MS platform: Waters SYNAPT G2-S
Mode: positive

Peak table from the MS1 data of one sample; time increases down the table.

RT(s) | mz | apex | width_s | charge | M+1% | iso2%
881 | 401.978 | 4.6e2 | 27 | - | - | -
881 | 764.632 | 4.5e2 | 11 | - | - | -
881 | 696.641 | 4.2e2 | 11 | - | - | -
881 | 563.495 | 3.8e2 | 26 | - | - | -
881 | 217.102 | 3.6e2 | 24 | - | - | -
881 | 378.186 | 3.0e2 | 6 | - | - | -
882 | 801.676 | 6.0e2 | 19 | - | - | -
882 | 210.071 | 5.8e2 | 5 | - | - | -
882 | 839.772 | 5.2e2 | 22 | - | - | -
882 | 387.093 | 4.8e2 | 6 | - | - | -
882 | 343.987 | 4.7e2 | 38 | - | - | -
882 | 371.096 | 4.1e2 | 29 | - | - | -
882 | 306.303 | 3.8e2 | 10 | - | - | -
882 | 813.673 | 3.4e2 | 8 | - | - | -
882 | 259.057 | 3.4e2 | 35 | - | - | -
883 | 336.147 | 5.1e2 | 14 | - | - | -
883 | 600.457 | 4.1e2 | 19 | - | - | -
883 | 413.259 | 4.0e2 | 36 | - | - | -
883 | 828.697 | 3.7e2 | 19 | - | - | -
883 | 350.194 | 3.3e2 | 10 | - | - | -
883 | 163.040 | 3.2e2 | 18 | - | - | -
884 | 430.083 | 5.8e2 | 9 | - | - | -
884 | 324.145 | 5.7e2 | 15 | - | - | -
884 | 615.171 | 5.6e2 | 21 | - | - | -
884 | 816.702 | 3.8e2 | 27 | - | - | -
884 | 394.435 | 3.5e2 | 38 | - | - | -
884 | 248.056 | 3.3e2 | 41 | - | - | -
884 | 391.202 | 3.2e2 | 10 | - | - | -
884 | 651.135 | 3.1e2 | 16 | - | - | -
884 | 133.084 | 3.1e2 | 5 | - | - | -
884 | 152.105 | 3.1e2 | 26 | - | - | -
884 | 482.396 | 3.0e2 | 9 | - | - | -
885 | 799.672 | 4.4e2 | 9 | - | - | -
885 | 526.422 | 4.2e2 | 59 | - | - | -
885 | 313.160 | 4.1e2 | 13 | - | - | -
885 | 801.235 | 3.7e2 | 29 | - | - | -
885 | 618.339 | 3.2e2 | 28 | - | - | -
885 | 273.074 | 3.1e2 | 19 | - | - | -
885 | 659.976 | 2.9e2 | 11 | - | - | -
886 | 519.132 | 5.0e2 | 32 | - | - | -
886 | 300.213 | 4.2e2 | 17 | - | - | -
886 | 346.305 | 3.7e2 | 19 | - | - | -
886 | 512.411 | 3.5e2 | 7 | - | - | -
886 | 828.702 | 3.4e2 | 24 | - | - | -
887 | 232.064 | 3.5e2 | 14 | - | - | -
887 | 358.065 | 3.1e2 | 9 | - | - | -
889 | 332.304 | 5.7e2 | 8 | - | - | -
889 | 310.196 | 4.2e2 | 31 | - | - | -
889 | 842.715 | 3.9e2 | 24 | - | - | -
889 | 279.101 | 3.6e2 | 12 | - | - | -
889 | 151.113 | 3.3e2 | 27 | - | - | -
889 | 332.354 | 3.0e2 | 12 | - | - | -
890 | 420.235 | 5.7e2 | 27 | - | - | -
890 | 539.156 | 5.3e2 | 25 | - | - | -
890 | 710.196 | 4.0e2 | 30 | - | - | -
890 | 838.229 | 3.9e2 | 8 | - | - | -
890 | 337.139 | 3.0e2 | 9 | - | - | -
890 | 615.443 | 2.9e2 | 6 | - | - | -
891 | 210.050 | 4.3e2 | 12 | - | - | -
891 | 327.376 | 4.2e2 | 9 | - | - | -
891 | 830.718 | 4.2e2 | 22 | - | - | -
891 | 364.136 | 3.7e2 | 31 | - | - | -
891 | 419.117 | 3.6e2 | 32 | - | - | -
891 | 228.118 | 3.5e2 | 14 | - | - | -
891 | 308.181 | 3.0e2 | 22 | - | - | -
891 | 681.481 | 3.0e2 | 8 | - | - | -
891 | 696.637 | 2.9e2 | 6 | - | - | -
892 | 318.070 | 5.0e2 | 4 | - | - | -
892 | 424.195 | 4.3e2 | 28 | - | - | -
892 | 251.098 | 4.2e2 | 17 | - | - | -
892 | 210.154 | 4.1e2 | 4 | - | - | -
892 | 253.043 | 3.8e2 | 10 | - | - | -
892 | 563.065 | 3.7e2 | 13 | - | - | -
892 | 404.086 | 3.6e2 | 11 | - | - | -
893 | 556.432 | 5.3e2 | 112 | - | - | -
893 | 440.170 | 4.0e2 | 49 | - | - | -
893 | 158.094 | 3.1e2 | 26 | - | - | -
893 | 703.530 | 3.1e2 | 16 | - | - | -
894 | 304.080 | 6.0e2 | 15 | - | - | -
894 | 801.683 | 4.9e2 | 14 | - | - | -
894 | 332.110 | 4.4e2 | 24 | - | - | -
894 | 764.627 | 4.0e2 | 6 | - | - | -
894 | 345.090 | 4.0e2 | 14 | - | - | -
894 | 227.107 | 3.0e2 | 15 | - | - | -
894 | 150.025 | 3.0e2 | 11 | - | - | -
895 | 185.061 | 5.2e2 | 19 | - | - | -
895 | 706.125 | 4.1e2 | 10 | - | - | -
895 | 832.665 | 3.8e2 | 12 | - | - | -
895 | 520.132 | 3.5e2 | 43 | - | - | -
895 | 688.506 | 2.9e2 | 7 | - | - | -
896 | 368.419 | 5.4e2 | 17 | - | - | -
896 | 197.078 | 4.6e2 | 9 | - | - | -
896 | 180.061 | 4.4e2 | 19 | - | - | -
896 | 376.092 | 3.4e2 | 8 | - | - | -
896 | 233.044 | 3.3e2 | 5 | - | - | -
896 | 490.048 | 2.9e2 | 8 | - | - | -
897 | 844.678 | 5.1e2 | 12 | - | - | -
897 | 214.250 | 3.5e2 | 12 | - | - | -
897 | 816.637 | 3.1e2 | 14 | - | - | -
898 | 275.045 | 4.7e2 | 32 | - | - | -
898 | 417.161 | 3.6e2 | 45 | - | - | -
898 | 300.213 | 3.6e2 | 14 | - | - | -
899 | 363.306 | 6.0e2 | 21 | - | - | -
899 | 843.680 | 5.0e2 | 6 | - | - | -
899 | 796.732 | 4.3e2 | 8 | - | - | -
899 | 322.341 | 4.3e2 | 15 | - | - | -
899 | 174.088 | 4.1e2 | 20 | - | - | -
899 | 286.306 | 3.5e2 | 40 | - | - | -
899 | 800.612 | 3.0e2 | 26 | - | - | -
899 | 267.118 | 3.0e2 | 10 | - | - | -
900 | 297.042 | 5.7e2 | 21 | - | - | -
900 | 519.128 | 5.3e2 | 11 | - | - | -
900 | 682.569 | 4.8e2 | 45 | - | - | -
900 | 357.008 | 3.9e2 | 58 | - | - | -
900 | 570.449 | 3.6e2 | 25 | - | - | -
900 | 749.536 | 3.6e2 | 32 | - | - | -
900 | 603.525 | 3.1e2 | 22 | - | - | -
901 | 335.336 | 5.3e2 | 34 | - | - | -
901 | 843.727 | 4.9e2 | 36 | 1 | 51 | -
901 | 371.095 | 4.0e2 | 8 | - | - | -
901 | 260.088 | 4.0e2 | 26 | - | - | -
901 | 251.096 | 3.9e2 | 22 | - | - | -
901 | 417.103 | 3.5e2 | 37 | - | - | -
902 | 135.079 | 5.9e2 | 23 | - | - | -
902 | 667.578 | 4.3e2 | 36 | - | - | -
902 | 327.377 | 3.6e2 | 15 | - | - | -
902 | 387.093 | 3.5e2 | 18 | - | - | -
902 | 579.653 | 3.0e2 | 16 | - | - | -
902 | 308.020 | 3.0e2 | 14 | - | - | -
903 | 345.149 | 4.5e2 | 13 | - | - | -
903 | 267.069 | 3.5e2 | 11 | - | - | -
903 | 258.075 | 3.3e2 | 25 | - | - | -
903 | 195.154 | 3.1e2 | 16 | - | - | -
903 | 242.280 | 3.0e2 | 27 | - | - | -
903 | 441.290 | 3.0e2 | 17 | - | - | -
905 | 360.121 | 5.9e2 | 6 | - | - | -
905 | 580.287 | 4.1e2 | 30 | - | - | -
905 | 243.130 | 3.4e2 | 29 | - | - | -
905 | 265.019 | 3.3e2 | 12 | - | - | -
905 | 253.223 | 3.2e2 | 16 | - | - | -
906 | 764.636 | 4.9e2 | 13 | - | - | -
906 | 163.040 | 4.0e2 | 36 | - | - | -
906 | 540.152 | 3.9e2 | 22 | - | - | -
906 | 644.483 | 3.8e2 | 14 | - | - | -
906 | 531.524 | 3.2e2 | 23 | - | - | -
906 | 355.362 | 3.2e2 | 16 | - | - | -
907 | 400.133 | 4.5e2 | 24 | - | - | -
907 | 199.177 | 4.0e2 | 46 | - | - | -
907 | 297.140 | 3.6e2 | 12 | - | - | -
907 | 339.118 | 3.2e2 | 15 | - | - | -
907 | 332.992 | 3.0e2 | 19 | - | - | -
907 | 267.115 | 2.9e2 | 5 | - | - | -
908 | 637.295 | 5.5e2 | 31 | - | - | -
908 | 793.662 | 5.2e2 | 59 | - | - | -
908 | 681.560 | 5.2e2 | 7 | - | - | -
908 | 286.070 | 3.9e2 | 19 | - | - | -
908 | 276.104 | 3.5e2 | 16 | - | - | -
908 | 210.153 | 3.4e2 | 12 | - | - | -
908 | 118.063 | 3.4e2 | 16 | - | - | -
908 | 191.069 | 3.3e2 | 50 | - | - | -
908 | 125.069 | 3.2e2 | 15 | - | - | -
909 | 707.581 | 5.4e2 | 26 | - | - | -
909 | 227.106 | 3.6e2 | 7 | - | - | -
909 | 415.075 | 3.5e2 | 29 | - | - | -
909 | 197.077 | 3.4e2 | 8 | - | - | -
909 | 291.989 | 2.8e2 | 14 | - | - | -
910 | 272.091 | 4.8e2 | 73 | - | - | -
910 | 237.070 | 4.8e2 | 52 | - | - | -
910 | 354.279 | 3.7e2 | 29 | - | - | -
910 | 357.092 | 3.7e2 | 7 | - | - | -
910 | 402.217 | 3.5e2 | 9 | - | - | -
910 | 195.080 | 3.3e2 | 10 | - | - | -
910 | 230.135 | 3.1e2 | 13 | - | - | -
911 | 343.010 | 4.8e2 | 47 | - | - | -
912 | 361.126 | 3.7e2 | 11 | - | - | -
912 | 423.157 | 3.6e2 | 16 | - | - | -
912 | 229.046 | 3.5e2 | 18 | - | - | -
912 | 306.042 | 3.2e2 | 13 | - | - | -
913 | 181.167 | 5.8e2 | 38 | - | - | -
913 | 147.009 | 5.1e2 | 55 | - | - | -
913 | 345.091 | 4.5e2 | 45 | - | - | -
913 | 310.125 | 4.2e2 | 56 | - | - | -
913 | 310.197 | 3.4e2 | 26 | - | - | -
913 | 690.187 | 3.2e2 | 56 | - | - | -
913 | 332.108 | 3.1e2 | 25 | - | - | -
913 | 389.106 | 3.0e2 | 8 | - | - | -
913 | 283.170 | 3.0e2 | 10 | - | - | -
914 | 332.060 | 4.5e2 | 22 | - | - | -
914 | 253.114 | 3.4e2 | 18 | - | - | -
914 | 529.508 | 3.3e2 | 15 | - | - | -
915 | 705.603 | 4.9e2 | 63 | - | - | -
915 | 305.060 | 4.5e2 | 27 | - | - | -
915 | 544.159 | 3.4e2 | 7 | - | - | -
916 | 308.181 | 4.1e2 | 102 | - | - | -
916 | 417.163 | 3.6e2 | 22 | - | - | -
916 | 311.095 | 3.4e2 | 27 | - | - | -
916 | 815.597 | 2.9e2 | 20 | - | - | -
917 | 198.109 | 3.7e2 | 22 | - | - | -
917 | 407.182 | 3.6e2 | 11 | - | - | -
918 | 130.157 | 5.6e2 | 24 | - | - | -
918 | 838.225 | 5.6e2 | 6 | - | - | -
918 | 764.629 | 5.4e2 | 14 | - | - | -
918 | 689.194 | 4.8e2 | 10 | - | - | -
918 | 265.017 | 4.2e2 | 23 | - | - | -
918 | 631.103 | 3.6e2 | 13 | - | - | -
918 | 440.169 | 3.5e2 | 38 | - | - | -
919 | 364.136 | 5.2e2 | 19 | - | - | -
919 | 166.084 | 4.0e2 | 33 | - | - | -
919 | 286.066 | 3.9e2 | 26 | - | - | -
919 | 197.078 | 3.5e2 | 38 | - | - | -
919 | 681.483 | 3.1e2 | 8 | - | - | -
921 | 500.475 | 4.5e2 | 39 | - | - | -
921 | 233.044 | 3.5e2 | 21 | - | - | -
921 | 357.007 | 2.8e2 | 26 | - | - | -
922 | 349.131 | 4.6e2 | 40 | - | - | -
922 | 217.101 | 4.5e2 | 69 | - | - | -
922 | 825.758 | 2.9e2 | 8 | - | - | -
922 | 204.100 | 2.9e2 | 36 | - | - | -
923 | 133.062 | 6.0e2 | 69 | - | - | -
923 | 221.080 | 4.6e2 | 8 | - | - | -
923 | 346.340 | 3.9e2 | 25 | - | - | -
923 | 431.079 | 3.6e2 | 18 | - | - | -
923 | 267.068 | 3.1e2 | 9 | - | - | -
924 | 578.649 | 5.7e2 | 25 | - | - | -
924 | 402.216 | 3.5e2 | 53 | - | - | -
924 | 348.086 | 3.4e2 | 7 | - | - | -
925 | 158.094 | 3.1e2 | 27 | - | - | -
925 | 291.990 | 3.0e2 | 28 | - | - | -
925 | 332.928 | 2.9e2 | 7 | - | - | -
927 | 764.628 | 5.6e2 | 52 | 1 | 32 | -
927 | 177.110 | 3.3e2 | 12 | - | - | -
928 | 391.204 | 3.7e2 | 23 | - | - | -
928 | 329.105 | 3.0e2 | 8 | - | - | -
929 | 152.105 | 4.2e2 | 39 | - | - | -
929 | 198.111 | 3.6e2 | 8 | - | - | -
929 | 468.384 | 3.4e2 | 10 | - | - | -
930 | 430.085 | 5.0e2 | 40 | - | - | -
930 | 224.091 | 3.5e2 | 8 | - | - | -
931 | 417.031 | 3.8e2 | 16 | - | - | -
932 | 144.100 | 2.9e2 | 19 | - | - | -
933 | 387.090 | 3.6e2 | 8 | - | - | -
933 | 354.279 | 3.2e2 | 8 | - | - | -
934 | 332.935 | 3.0e2 | 10 | - | - | -
935 | 637.457 | 4.0e2 | 30 | - | - | -
935 | 267.071 | 3.6e2 | 11 | - | - | -
935 | 332.351 | 3.5e2 | 13 | - | - | -
935 | 367.407 | 2.8e2 | 17 | - | - | -
937 | 704.499 | 3.1e2 | 11 | - | - | -
937 | 260.088 | 3.0e2 | 7 | - | - | -
938 | 472.443 | 5.7e2 | 29 | - | - | -
938 | 404.092 | 5.7e2 | 16 | - | - | -
938 | 801.231 | 5.7e2 | 14 | - | - | -
938 | 373.180 | 5.3e2 | 21 | - | - | -
938 | 253.223 | 4.5e2 | 24 | - | - | -
938 | 430.154 | 3.8e2 | 63 | - | - | -
938 | 267.115 | 3.2e2 | 9 | - | - | -
939 | 332.058 | 5.7e2 | 31 | - | - | -
939 | 162.089 | 5.6e2 | 90 | - | - | -
939 | 707.119 | 5.4e2 | 55 | - | - | -
939 | 424.196 | 5.3e2 | 15 | - | - | -
939 | 277.113 | 4.8e2 | 45 | - | - | -
939 | 165.111 | 3.9e2 | 32 | - | - | -
939 | 294.140 | 3.9e2 | 30 | - | - | -
939 | 228.118 | 3.4e2 | 12 | - | - | -
939 | 353.122 | 3.2e2 | 12 | - | - | -
939 | 401.096 | 3.0e2 | 21 | - | - | -
939 | 163.040 | 2.9e2 | 12 | - | - | -
940 | 178.131 | 4.9e2 | 43 | - | - | -
940 | 519.133 | 4.8e2 | 9 | - | - | -
940 | 282.046 | 4.5e2 | 7 | - | - | -
940 | 225.121 | 4.3e2 | 34 | - | - | -
940 | 600.459 | 4.2e2 | 79 | - | - | -
940 | 275.044 | 4.0e2 | 48 | - | - | -
940 | 544.163 | 3.2e2 | 23 | - | - | -
940 | 322.163 | 3.0e2 | 15 | - | - | -
940 | 829.657 | 2.9e2 | 10 | - | - | -
941 | 124.963 | 5.6e2 | 14 | - | - | -
941 | 414.163 | 4.7e2 | 30 | - | - | -
941 | 377.089 | 4.3e2 | 10 | - | - | -
941 | 252.121 | 3.9e2 | 32 | - | - | -
941 | 345.148 | 3.5e2 | 32 | - | - | -
941 | 125.070 | 3.1e2 | 12 | - | - | -
942 | 400.134 | 4.8e2 | 23 | - | - | -
942 | 332.946 | 4.3e2 | 5 | - | - | -
942 | 345.095 | 4.0e2 | 11 | - | - | -
942 | 242.280 | 3.9e2 | 48 | - | - | -
942 | 352.209 | 3.5e2 | 13 | - | - | -
942 | 407.180 | 3.4e2 | 10 | - | - | -
943 | 552.627 | 5.8e2 | 74 | - | - | -
943 | 258.075 | 4.2e2 | 58 | - | - | -
943 | 286.068 | 4.0e2 | 27 | - | - | -
943 | 838.222 | 4.0e2 | 32 | - | - | -
943 | 817.653 | 3.9e2 | 19 | - | - | -
943 | 303.101 | 3.1e2 | 13 | - | - | -
943 | 253.043 | 3.0e2 | 14 | - | - | -
943 | 195.183 | 2.9e2 | 8 | - | - | -
944 | 360.119 | 4.7e2 | 15 | - | - | -
944 | 417.103 | 3.9e2 | 16 | - | - | -
944 | 520.131 | 3.8e2 | 23 | - | - | -
944 | 618.337 | 3.7e2 | 76 | - | - | -
944 | 313.066 | 3.1e2 | 16 | - | - | -
945 | 764.204 | 4.9e2 | 11 | - | - | -
945 | 303.082 | 4.9e2 | 13 | - | - | -
945 | 308.099 | 4.1e2 | 6 | - | - | -
945 | 415.075 | 3.6e2 | 40 | - | - | -
945 | 172.093 | 3.1e2 | 15 | - | - | -
945 | 158.094 | 2.9e2 | 10 | - | - | -
946 | 297.142 | 4.5e2 | 32 | - | - | -
946 | 306.302 | 4.5e2 | 16 | - | - | -
946 | 250.104 | 3.9e2 | 8 | - | - | -
946 | 199.177 | 3.8e2 | 13 | - | - | -
946 | 430.434 | 3.3e2 | 36 | - | - | -
947 | 363.306 | 4.3e2 | 27 | - | - | -
947 | 457.155 | 4.2e2 | 70 | - | - | -
947 | 260.089 | 4.1e2 | 5 | - | - | -
947 | 814.592 | 4.0e2 | 44 | - | - | -
947 | 732.537 | 3.5e2 | 15 | - | - | -
947 | 346.342 | 3.4e2 | 23 | - | - | -
947 | 378.188 | 3.0e2 | 10 | - | - | -
947 | 229.047 | 3.0e2 | 6 | - | - | -
948 | 374.372 | 4.8e2 | 59 | - | - | -
948 | 580.288 | 4.1e2 | 32 | - | - | -
948 | 523.593 | 3.9e2 | 89 | - | - | -
948 | 185.060 | 3.9e2 | 19 | - | - | -
948 | 664.449 | 3.8e2 | 99 | - | - | -
948 | 526.422 | 3.7e2 | 43 | - | - | -
948 | 353.127 | 3.5e2 | 11 | - | - | -
949 | 663.443 | 5.4e2 | 30 | - | - | -
949 | 332.109 | 3.9e2 | 11 | - | - | -
949 | 300.210 | 3.7e2 | 10 | - | - | -
949 | 681.576 | 3.5e2 | 8 | - | - | -
950 | 236.086 | 5.3e2 | 108 | - | - | -
950 | 249.138 | 4.3e2 | 74 | - | - | -
950 | 577.117 | 4.0e2 | 29 | - | - | -
950 | 311.094 | 3.9e2 | 13 | - | - | -
950 | 233.044 | 3.8e2 | 97 | - | - | -
950 | 118.063 | 3.8e2 | 24 | - | - | -
950 | 223.061 | 3.2e2 | 15 | - | - | -
950 | 248.055 | 2.9e2 | 14 | - | - | -
951 | 304.080 | 5.9e2 | 7 | - | - | -
951 | 332.303 | 5.5e2 | 20 | - | - | -
951 | 272.091 | 5.2e2 | 25 | - | - | -
951 | 416.107 | 4.8e2 | 68 | - | - | -
951 | 263.096 | 4.2e2 | 20 | - | - | -
951 | 593.432 | 4.1e2 | 73 | - | - | -
951 | 268.260 | 3.7e2 | 21 | - | - | -
951 | 615.445 | 3.4e2 | 19 | - | - | -
951 | 407.330 | 3.2e2 | 60 | - | - | -
951 | 482.398 | 3.1e2 | 18 | - | - | -
951 | 401.095 | 2.9e2 | 10 | - | - | -
951 | 114.089 | 2.9e2 | 10 | - | - | -
953 | 209.170 | 4.8e2 | 26 | - | - | -
953 | 703.531 | 3.9e2 | 22 | - | - | -
953 | 237.071 | 3.7e2 | 23 | - | - | -
954 | 614.474 | 4.0e2 | 37 | - | - | -
954 | 163.039 | 3.4e2 | 7 | - | - | -
957 | 346.305 | 5.0e2 | 67 | - | - | -
957 | 403.406 | 4.4e2 | 20 | - | - | -
957 | 318.069 | 4.0e2 | 8 | - | - | -
957 | 644.484 | 3.7e2 | 22 | - | - | -
957 | 764.212 | 3.6e2 | 5 | - | - | -
957 | 725.507 | 3.4e2 | 6 | - | - | -
957 | 308.021 | 2.9e2 | 15 | - | - | -
958 | 838.226 | 3.8e2 | 8 | - | - | -
959 | 360.121 | 4.5e2 | 23 | - | - | -
959 | 802.236 | 3.6e2 | 47 | - | - | -
959 | 371.099 | 3.4e2 | 13 | - | - | -
959 | 239.087 | 3.4e2 | 27 | - | - | -
959 | 327.963 | 3.2e2 | 6 | - | - | -
959 | 681.483 | 3.0e2 | 11 | - | - | -
960 | 122.079 | 5.5e2 | 82 | - | - | -
960 | 531.525 | 4.4e2 | 20 | - | - | -
960 | 238.045 | 3.2e2 | 11 | - | - | -
960 | 313.159 | 3.2e2 | 8 | - | - | -
961 | 395.116 | 3.6e2 | 12 | - | - | -
961 | 417.107 | 3.5e2 | 16 | - | - | -
961 | 389.088 | 3.2e2 | 7 | - | - | -
961 | 475.465 | 2.9e2 | 14 | - | - | -
962 | 348.082 | 4.2e2 | 41 | - | - | -
963 | 343.010 | 4.9e2 | 17 | - | - | -
963 | 394.434 | 4.7e2 | 81 | - | - | -
963 | 337.139 | 4.5e2 | 14 | - | - | -
963 | 387.087 | 3.9e2 | 6 | - | - | -
963 | 468.382 | 3.8e2 | 56 | - | - | -
963 | 413.260 | 3.6e2 | 53 | - | - | -
963 | 633.100 | 3.0e2 | 18 | - | - | -
964 | 230.136 | 4.8e2 | 25 | - | - | -
964 | 472.442 | 4.0e2 | 10 | - | - | -
964 | 310.126 | 3.8e2 | 22 | - | - | -
964 | 332.349 | 3.6e2 | 11 | - | - | -
966 | 214.250 | 5.0e2 | 12 | - | - | -
966 | 152.105 | 4.3e2 | 12 | - | - | -
966 | 373.180 | 4.3e2 | 40 | - | - | -
966 | 377.095 | 3.9e2 | 8 | - | - | -
966 | 489.312 | 3.4e2 | 13 | - | - | -
967 | 300.212 | 4.5e2 | 59 | - | - | -
967 | 139.073 | 3.3e2 | 60 | - | - | -
967 | 174.087 | 3.1e2 | 9 | - | - | -
967 | 249.120 | 3.1e2 | 5 | - | - | -
968 | 764.202 | 4.7e2 | 15 | - | - | -
